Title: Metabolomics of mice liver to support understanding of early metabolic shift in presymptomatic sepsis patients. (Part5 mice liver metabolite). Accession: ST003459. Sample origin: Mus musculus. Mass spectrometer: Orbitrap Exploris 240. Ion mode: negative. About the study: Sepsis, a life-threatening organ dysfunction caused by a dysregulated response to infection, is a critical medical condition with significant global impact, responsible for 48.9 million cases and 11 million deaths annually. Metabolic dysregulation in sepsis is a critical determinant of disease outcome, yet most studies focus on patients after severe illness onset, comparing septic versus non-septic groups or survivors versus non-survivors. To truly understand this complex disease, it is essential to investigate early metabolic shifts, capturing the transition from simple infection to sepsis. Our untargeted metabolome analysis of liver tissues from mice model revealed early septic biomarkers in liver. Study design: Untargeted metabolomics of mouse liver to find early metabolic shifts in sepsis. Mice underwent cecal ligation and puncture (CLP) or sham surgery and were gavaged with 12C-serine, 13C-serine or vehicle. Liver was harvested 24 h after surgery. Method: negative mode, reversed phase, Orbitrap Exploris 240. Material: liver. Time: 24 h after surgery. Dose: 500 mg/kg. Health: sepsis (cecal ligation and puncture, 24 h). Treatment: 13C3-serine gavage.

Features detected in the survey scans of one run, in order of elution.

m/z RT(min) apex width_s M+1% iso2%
133.907 0.60 9.9e4 5 - -
68.996 0.67 2.8e5 7 - -
155.910 0.67 7.5e4 43 - -
116.928 0.70 2.3e5 15 - -
463.794 0.70 1.1e5 53 - -
102.949 0.74 3.3e5 11 - -
220.909 0.76 7.8e4 43 - -
133.907 0.78 1.3e5 10 - -
223.902 0.83 1.6e5 41 - -
248.904 0.83 9.3e4 41 - -
187.874 0.84 2.1e5 39 - -
161.850 0.84 2.0e5 36 - -
219.863 0.84 1.9e5 40 - -
123.902 0.84 1.9e5 23 - -
100.934 0.84 1.6e5 8 - -
129.936 0.84 1.6e5 13 - -
238.875 0.84 1.3e5 37 - -
213.873 0.84 1.1e5 39 - -
123.878 0.84 1.1e5 39 - -
148.879 0.84 9.6e4 41 - -
252.916 0.84 9.0e4 46 - -
275.919 0.84 8.3e4 26 - -
145.881 0.84 7.0e4 40 - -
173.926 0.84 7.0e4 33 - -
242.888 0.84 6.9e4 39 - -
165.844 0.84 6.4e4 36 - -
116.928 0.85 2.1e5 20 - -
163.847 0.85 2.0e5 36 - -
153.913 0.85 1.9e5 43 - -
209.834 0.85 1.8e5 36 - -
129.867 0.85 1.5e5 41 - -
133.907 0.85 1.1e5 10 - -
143.884 0.85 1.0e5 41 - -
293.885 0.85 9.2e4 22 - -
265.890 0.85 7.8e4 21 - -
210.879 0.85 6.3e4 32 - -
228.846 0.85 6.3e4 27 - -
157.863 0.85 5.1e4 10 - -
189.870 0.87 1.4e5 40 - -
283.856 0.87 5.4e4 20 - -
141.912 0.87 5.4e4 41 - -
352.853 0.88 7.8e4 45 - -
496.790 0.89 5.9e4 39 33 -
68.996 0.91 3.8e5 15 - -
102.949 0.91 3.6e5 13 - -
160.842 0.91 2.5e5 6 - -
134.988 0.91 2.2e5 10 - -
170.871 0.91 1.8e5 6 - -
136.910 0.91 1.8e5 8 - -
126.881 0.91 1.6e5 6 - -
128.878 0.91 1.1e5 5 - -
334.838 0.91 1.0e5 6 28 41
231.871 0.91 9.7e4 59 - -
326.830 0.91 9.5e4 6 - -
187.861 0.91 7.8e4 6 - -
197.890 0.91 6.9e4 5 - -
183.848 0.91 6.3e4 6 - -
153.900 0.91 6.2e4 5 - -
189.858 0.91 5.6e4 6 - -
215.926 0.91 5.5e4 7 - -
210.885 0.91 5.1e4 7 - -
162.839 0.92 2.4e5 6 - -
164.836 0.92 7.3e4 7 - -
145.941 0.92 5.1e4 15 - -
123.902 0.94 1.5e5 7 - -
219.845 0.95 1.8e5 46 - -
221.842 0.95 1.1e5 46 - -
195.811 0.96 6.1e4 33 - -
246.965 0.96 5.3e4 7 - -
257.819 0.97 5.6e4 39 - -
255.822 0.97 5.5e4 40 - -
402.917 1.00 3.4e5 3 28 28
179.936 1.00 2.0e5 58 - -
294.880 1.00 1.6e5 4 24 -
289.949 1.00 1.5e5 3 25 21
418.891 1.00 1.3e5 3 25 45
275.906 1.00 1.3e5 4 - -
387.940 1.00 1.1e5 3 - -
388.937 1.00 1.1e5 3 - -
340.946 1.00 1.0e5 3 - -
516.898 1.00 9.9e4 3 53 -
205.936 1.00 8.2e4 8 - -
303.913 1.00 8.1e4 20 - -
262.930 1.00 6.8e4 3 - -
548.848 1.00 6.1e4 3 - -
117.936 1.00 6.1e4 48 - -
312.917 1.00 5.9e4 3 - -
131.984 1.02 2.9e5 3 - -
314.900 1.02 2.6e5 3 - -
386.939 1.02 2.5e5 3 - -
325.880 1.02 1.7e5 3 - -
154.933 1.02 1.5e5 3 - -
110.943 1.02 1.5e5 3 - -
320.886 1.02 1.3e5 4 - -
144.904 1.02 1.3e5 3 - -
274.879 1.02 1.3e5 3 - -
276.876 1.02 1.3e5 3 26 61
146.901 1.02 1.2e5 3 - -
178.949 1.02 1.0e5 3 - -
188.894 1.02 1.0e5 3 - -
284.908 1.02 9.8e4 2 - -
434.867 1.02 9.7e4 3 20 31
327.877 1.02 9.3e4 3 - -
116.986 1.02 9.2e4 3 - -
112.940 1.02 9.0e4 3 - -
308.867 1.02 8.4e4 3 - -
115.990 1.02 8.3e4 3 - -
100.914 1.02 7.9e4 3 - -
102.989 1.02 7.7e4 3 - -
102.911 1.02 7.7e4 3 - -
190.891 1.02 7.7e4 3 - -
532.873 1.02 7.4e4 3 - -
244.964 1.02 7.2e4 3 - -
307.907 1.02 6.8e4 3 - -
156.930 1.02 6.5e4 3 - -
270.910 1.02 6.4e4 4 - -
114.939 1.02 5.3e4 3 - -
163.941 1.03 3.0e5 53 - -
136.872 1.03 2.9e5 3 - -
134.875 1.03 2.3e5 3 - -
233.931 1.03 1.6e5 61 8 -
180.862 1.03 1.4e5 3 - -
178.865 1.03 1.2e5 3 - -
138.869 1.03 7.1e4 3 - -
182.859 1.03 7.0e4 3 - -
140.868 1.03 5.5e4 3 - -
168.836 1.04 2.9e5 2 - -
172.830 1.04 2.6e5 2 - -
103.920 1.04 5.9e4 49 - -
138.871 1.04 5.8e4 3 - -
343.994 1.05 9.3e4 2 - -
152.978 1.05 7.0e4 2 - -
131.083 1.06 3.2e5 2 - -
291.029 1.06 9.1e4 2 - -
84.991 1.06 8.8e4 4 - -
226.966 1.06 5.3e4 3 - -
178.880 1.07 3.7e5 3 - -
121.913 1.07 2.3e5 3 - -
258.916 1.07 1.1e5 3 - -
192.929 1.07 5.2e4 4 - -
130.958 1.09 3.3e5 3 - -
216.928 1.09 3.3e5 3 - -
232.902 1.09 3.2e5 3 - -
198.918 1.09 2.4e5 3 - -
176.936 1.09 2.0e5 3 - -
232.130 1.09 1.5e5 3 - -
194.946 1.09 1.2e5 5 - -
98.974 1.09 1.0e5 3 - -
196.894 1.09 9.2e4 5 - -
426.839 1.09 8.3e4 2 - -
333.059 1.10 5.0e4 3 - -
216.135 1.11 3.7e5 5 - -
140.012 1.11 3.0e5 3 - -
258.039 1.11 9.2e4 4 - -
289.033 1.11 5.4e4 4 - -
125.873 1.12 3.1e5 3 - -
171.006 1.12 2.7e5 3 - -
127.870 1.12 1.9e5 3 - -
99.009 1.12 1.4e5 10 - -
138.860 1.12 1.2e5 4 - -
244.963 1.12 1.1e5 3 - -
225.062 1.12 1.1e5 3 - -
260.125 1.12 1.1e5 3 - -
107.045 1.12 9.9e4 3 - -
146.046 1.12 5.6e4 5 - -
257.819 1.13 2.3e5 3 - -
88.040 1.13 2.1e5 4 - -
201.071 1.13 1.8e5 5 - -
191.995 1.13 1.3e5 3 - -
215.868 1.13 1.3e5 3 - -
223.932 1.13 8.9e4 3 - -
300.049 1.14 4.0e5 3 - -
209.030 1.14 3.1e5 3 - -
307.074 1.14 2.7e5 2 - -
294.051 1.14 1.5e5 4 - -
269.938 1.14 1.5e5 3 - -
79.958 1.14 1.4e5 3 - -
246.146 1.14 1.0e5 4 - -
310.941 1.14 9.4e4 3 - -
129.936 1.15 3.2e5 7 14 -
142.944 1.15 3.2e5 6 - -
205.035 1.15 2.2e5 7 - -
158.931 1.15 1.4e5 5 - -
85.947 1.15 1.1e5 8 - -
108.012 1.15 1.1e5 3 - -
207.924 1.15 9.7e4 2 - -
144.952 1.15 9.6e4 5 - -
122.976 1.15 9.6e4 5 - -
210.910 1.15 9.2e4 3 - -
142.937 1.15 6.8e4 7 - -
272.958 1.15 6.3e4 3 - -
176.942 1.15 6.3e4 6 - -
316.081 1.15 6.1e4 3 - -
113.942 1.15 5.1e4 5 - -
218.078 1.16 3.5e5 3 - -
221.903 1.16 2.2e5 3 - -
177.913 1.16 1.9e5 3 - -
133.014 1.16 1.6e5 8 - -
274.974 1.16 1.5e5 3 - -
233.971 1.16 1.5e5 3 - -
203.937 1.16 1.3e5 4 - -
362.875 1.16 9.8e4 8 - -
179.910 1.16 7.3e4 5 - -
241.094 1.16 7.3e4 3 - -
155.937 1.16 6.7e4 4 - -
159.947 1.16 6.3e4 3 - -
223.900 1.16 5.4e4 5 - -
161.057 1.17 2.5e5 3 - -
201.052 1.17 1.6e5 3 - -
399.095 1.17 1.6e5 3 - -
558.065 1.17 1.5e5 7 - -
236.078 1.17 6.2e4 3 - -
274.141 1.18 2.3e5 5 - -
285.990 1.18 1.6e5 3 - -
159.030 1.18 9.5e4 3 - -
299.919 1.18 8.4e4 5 - -
268.964 1.18 8.0e4 3 - -
576.076 1.18 5.1e4 3 - -
258.979 1.20 2.3e5 3 - -
225.099 1.20 1.7e5 3 - -
325.125 1.21 3.9e5 2 - -
163.025 1.21 2.3e5 3 - -
131.083 1.21 2.3e5 3 - -
116.929 1.21 2.3e5 12 - -
235.942 1.21 8.7e4 4 - -
255.110 1.21 7.6e4 3 - -
264.041 1.21 7.5e4 3 - -
253.057 1.21 6.2e4 3 - -
346.011 1.22 3.8e5 2 - -
242.080 1.22 2.9e5 3 - -
75.009 1.22 2.5e5 4 - -
277.033 1.22 2.5e5 3 - -
211.001 1.22 2.3e5 3 - -
171.041 1.22 2.1e5 3 - -
304.870 1.22 1.1e5 3 - -
182.066 1.22 1.0e5 4 - -
203.074 1.22 9.8e4 3 - -
184.073 1.22 8.0e4 3 - -
314.984 1.22 5.9e4 4 - -
149.046 1.23 3.8e5 4 - -
131.035 1.23 3.5e5 4 - -
286.974 1.23 3.5e5 3 - -
347.018 1.23 3.5e5 3 - -
275.045 1.23 3.4e5 3 - -
245.971 1.23 3.2e5 3 - -
87.009 1.23 2.8e5 5 - -
259.105 1.23 2.3e5 5 - -
323.979 1.23 2.3e5 4 - -
326.109 1.23 2.2e5 3 - -
300.040 1.23 2.1e5 2 - -
85.030 1.23 2.1e5 4 - -
379.021 1.23 2.1e5 3 - -
546.173 1.23 2.1e5 2 - -
370.026 1.23 2.0e5 3 - -
275.125 1.23 1.7e5 3 - -
323.079 1.23 1.5e5 2 - -
424.032 1.23 1.3e5 3 - -
412.031 1.23 1.3e5 4 - -
403.036 1.23 1.2e5 3 - -
125.024 1.23 1.0e5 3 - -
83.014 1.23 7.5e4 3 - -
135.030 1.24 3.7e5 5 - -
273.979 1.24 2.1e5 3 - -
277.973 1.24 1.9e5 7 - -
228.799 1.24 1.2e5 2 - -
158.939 1.24 8.4e4 7 - -
181.072 1.24 7.4e4 3 - -
343.995 1.24 5.4e4 6 - -
162.839 1.25 2.8e5 3 - -
218.043 1.25 1.9e5 3 - -
339.838 1.25 1.9e5 4 - -
260.137 1.25 1.7e5 2 - -
247.057 1.25 1.6e5 2 - -
275.054 1.25 1.4e5 5 - -
229.047 1.25 1.4e5 2 - -
242.052 1.25 1.1e5 5 - -
283.105 1.25 7.7e4 3 - -
295.025 1.25 6.9e4 4 - -
387.116 1.25 6.2e4 7 - -
209.067 1.26 3.2e5 5 - -
247.041 1.26 2.5e5 2 - -
397.116 1.26 2.3e5 3 - -
339.110 1.26 1.7e5 3 - -
162.983 1.26 1.5e5 17 - -
118.993 1.26 8.8e4 27 - -
260.089 1.27 2.8e5 5 13 -
194.103 1.27 2.5e5 3 - -
308.099 1.27 2.3e5 3 19 -
151.061 1.27 1.8e5 3 - -
178.881 1.27 1.1e5 3 - -
230.126 1.27 8.8e4 3 - -
102.934 1.27 6.5e4 52 - -
88.040 1.27 5.9e4 2 - -
187.073 1.27 5.1e4 4 - -
159.870 1.28 2.5e5 4 - -
162.077 1.28 1.8e5 3 - -
344.102 1.28 1.3e5 2 - -
323.060 1.30 1.9e5 4 16 -
174.088 1.30 1.8e5 3 - -
131.083 1.30 1.5e5 3 - -
357.104 1.31 3.2e5 3 20 -
267.945 1.31 3.0e5 3 12 28
74.025 1.31 1.9e5 3 - -
242.078 1.31 1.5e5 3 - -
293.013 1.31 1.3e5 3 - -
339.898 1.31 1.2e5 3 - -
333.932 1.31 1.1e5 2 - -
341.895 1.31 1.1e5 5 - -
275.002 1.31 1.0e5 3 - -
116.047 1.31 9.9e4 3 - -
161.009 1.31 9.7e4 3 - -
272.054 1.31 8.6e4 6 - -
313.950 1.31 8.5e4 3 - -
214.997 1.31 7.7e4 3 - -
335.929 1.31 5.5e4 3 - -
307.915 1.31 5.4e4 3 - -
275.908 1.32 3.7e5 5 - -
237.934 1.32 2.2e5 4 - -
247.963 1.32 1.3e5 5 - -
177.041 1.32 9.0e4 3 - -
277.905 1.32 5.1e4 3 - -
266.088 1.33 1.9e5 3 18 -
319.000 1.33 1.5e5 3 12 -
195.811 1.33 1.2e5 5 - -
283.939 1.33 1.1e5 5 - -
365.085 1.33 6.7e4 3 - -
396.162 1.33 6.7e4 3 - -
361.011 1.33 6.1e4 3 - -
259.069 1.33 6.1e4 4 - -
233.078 1.34 3.9e5 3 10 -
175.073 1.34 3.9e5 3 - -
216.099 1.34 3.8e5 3 10 -
308.971 1.34 2.7e5 4 14 29
347.861 1.34 1.6e5 3 - -
274.919 1.34 1.5e5 3 - -
345.864 1.34 1.5e5 3 - -
197.808 1.34 1.4e5 5 - -
380.925 1.34 1.1e5 4 - -
230.151 1.34 1.0e5 2 - -
459.024 1.34 1.0e5 3 - -
382.922 1.34 9.7e4 4 - -
495.001 1.34 9.2e4 3 - -
284.947 1.34 9.0e4 3 - -
384.073 1.34 8.9e4 3 - -
313.881 1.34 8.4e4 3 - -
290.172 1.34 8.2e4 3 - -
423.964 1.34 7.4e4 3 - -
373.093 1.34 7.4e4 2 - -
152.996 1.34 6.8e4 3 - -
254.986 1.34 6.6e4 3 - -
199.805 1.34 5.8e4 5 - -
344.948 1.35 2.4e5 4 18 68
368.059 1.35 2.0e5 3 36 19
110.976 1.35 1.9e5 3 - -
271.915 1.35 5.5e4 4 - -
114.031 1.36 1.8e5 2 - -
274.152 1.36 1.1e5 3 - -
97.004 1.36 1.0e5 2 - -
301.163 1.36 5.6e4 3 - -
254.935 1.36 5.4e4 3 - -
215.905 1.37 3.0e5 3 - -
179.928 1.37 2.0e5 3 - -
217.902 1.37 1.9e5 3 - -
300.040 1.37 1.9e5 3 - -
189.957 1.37 1.3e5 3 - -
289.116 1.37 7.7e4 3 - -
288.132 1.37 7.0e4 3 - -
181.925 1.37 6.7e4 3 - -
235.962 1.37 6.4e4 3 - -
274.070 1.37 5.4e4 3 - -
215.160 1.38 4.0e5 3 - -
145.062 1.38 3.3e5 3 - -
273.121 1.38 1.9e5 3 - -
152.120 1.38 1.8e5 3 - -
313.952 1.38 1.3e5 4 - -
166.029 1.38 1.3e5 3 - -
105.019 1.38 1.1e5 2 - -
410.178 1.38 9.9e4 3 - -
323.981 1.38 8.8e4 3 - -
315.950 1.38 8.4e4 3 - -
334.011 1.38 6.2e4 3 - -
249.079 1.38 5.4e4 3 - -
246.110 1.40 2.2e5 3 11 -
126.881 1.41 1.2e5 5 - -
339.838 1.41 1.0e5 10 - -
215.067 1.41 8.6e4 3 - -
128.878 1.41 8.3e4 5 - -
136.910 1.41 7.5e4 5 - -
558.065 1.41 6.9e4 4 21 -
164.836 1.42 2.0e5 9 - -
195.811 1.42 1.4e5 3 - -
170.871 1.42 1.2e5 5 - -
183.848 1.42 9.5e4 9 - -
187.861 1.42 8.2e4 3 - -
172.868 1.42 6.6e4 5 - -
131.046 1.42 6.0e4 3 - -
185.845 1.42 6.0e4 9 - -
189.858 1.42 5.8e4 5 - -
349.868 1.42 5.5e4 15 - -
217.866 1.43 3.1e5 3 - -
